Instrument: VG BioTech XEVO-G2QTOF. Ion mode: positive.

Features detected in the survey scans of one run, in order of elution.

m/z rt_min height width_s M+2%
171.143 6.82 1.5e2 1 -
211.172 6.82 1.3e2 3 -
130.967 6.83 2.4e2 3 -
586.270 6.83 1.5e2 4 -
607.161 6.83 1.3e2 2 -
644.240 6.83 1.2e2 2 -
163.036 6.83 3.1e2 2 -
113.017 6.83 1.6e2 1 -
441.309 6.83 1.4e2 2 -
609.163 6.83 1.3e2 1 -
922.430 6.84 2.9e2 3 -
355.104 6.84 2.2e2 1 -
422.236 6.84 1.6e2 3 -
156.991 6.84 1.4e2 3 -
182.956 6.84 1.2e2 2 -
183.137 6.84 1.2e2 5 -
224.164 6.84 4.1e2 6 -
421.241 6.84 4.0e2 4 -
566.224 6.84 2.9e2 3 -
510.183 6.84 2.4e2 2 -
186.953 6.84 1.9e2 1 -
135.117 6.84 1.4e2 5 -
169.976 6.85 2.8e2 4 -
223.985 6.85 2.2e2 1 -
393.245 6.85 2.1e2 3 -
586.227 6.85 1.2e2 3 -
393.237 6.85 2.6e2 3 -
497.213 6.85 1.6e2 3 -
528.188 6.85 1.6e2 3 -
186.984 6.85 1.4e2 5 -
591.231 6.85 1.2e2 3 -
541.240 6.85 1.2e2 2 -
519.218 6.85 2.1e2 2 -
130.052 6.85 2.0e2 1 -
558.239 6.86 1.8e2 4 -
471.351 6.86 1.2e2 4 -
90.504 6.88 2.5e2 4 -
453.327 6.88 1.7e2 3 -
197.155 6.88 1.5e2 2 -
648.214 6.88 1.4e2 5 -
128.949 6.88 1.4e2 3 -
143.037 6.89 1.8e2 3 -
453.340 6.89 2.8e2 3 -
293.212 6.89 1.6e2 4 -
618.314 6.89 1.5e2 3 -
534.224 6.90 2.4e2 1 -
355.103 6.90 1.7e2 4 -
223.987 6.90 1.7e2 5 -
149.134 6.90 1.3e2 4 -
441.298 6.90 1.9e2 3 -
190.960 6.90 1.4e2 4 -
228.197 6.90 4.8e2 2 -
630.276 6.90 4.5e2 5 -
184.984 6.90 3.4e2 5 -
130.005 6.90 3.3e2 2 -
153.129 6.90 2.3e2 2 -
671.357 6.90 1.4e2 1 -
140.995 6.90 1.3e2 1 -
534.233 6.91 2.7e2 1 -
153.125 6.91 2.3e2 2 -
267.200 6.91 1.6e2 2 -
91.504 6.91 1.9e2 1 -
623.204 6.91 1.7e2 1 -
186.979 6.91 1.6e2 2 -
689.359 6.91 1.5e2 3 -
253.219 6.91 1.4e2 2 -
671.344 6.92 2.6e2 1 -
631.285 6.92 1.3e2 3 -
171.149 6.92 1.3e2 4 -
142.123 6.92 1.2e2 6 -
535.216 6.92 1.7e2 3 -
423.288 6.92 1.7e2 3 -
193.159 6.92 1.6e2 5 -
199.131 6.93 1.7e2 3 -
675.274 6.93 3.0e2 2 -
211.167 6.93 2.0e2 7 -
228.194 6.94 4.3e2 3 -
653.329 6.94 1.4e2 3 -
147.116 6.94 1.2e2 2 -
181.120 6.94 5.1e2 4 -
149.930 6.94 2.0e2 2 -
455.268 6.94 1.3e2 2 -
156.991 6.94 1.9e2 4 -
186.957 6.95 1.6e2 9 -
527.197 6.95 3.1e2 1 -
217.194 6.96 1.2e2 3 -
130.049 6.97 1.8e2 3 -
128.953 6.97 1.2e2 2 -
449.120 6.97 1.6e2 2 -
188.955 6.98 1.8e2 3 -
675.283 6.98 5.2e2 2 -
112.519 6.98 2.0e2 2 -
185.157 6.98 1.4e2 1 -
676.263 6.99 3.8e2 1 -
158.152 6.99 3.4e2 4 -
224.165 6.99 4.2e2 2 -
211.169 6.99 1.6e2 1 -
130.010 6.99 1.9e2 3 -
509.186 6.99 1.5e2 1 -
153.125 6.99 1.5e2 2 -
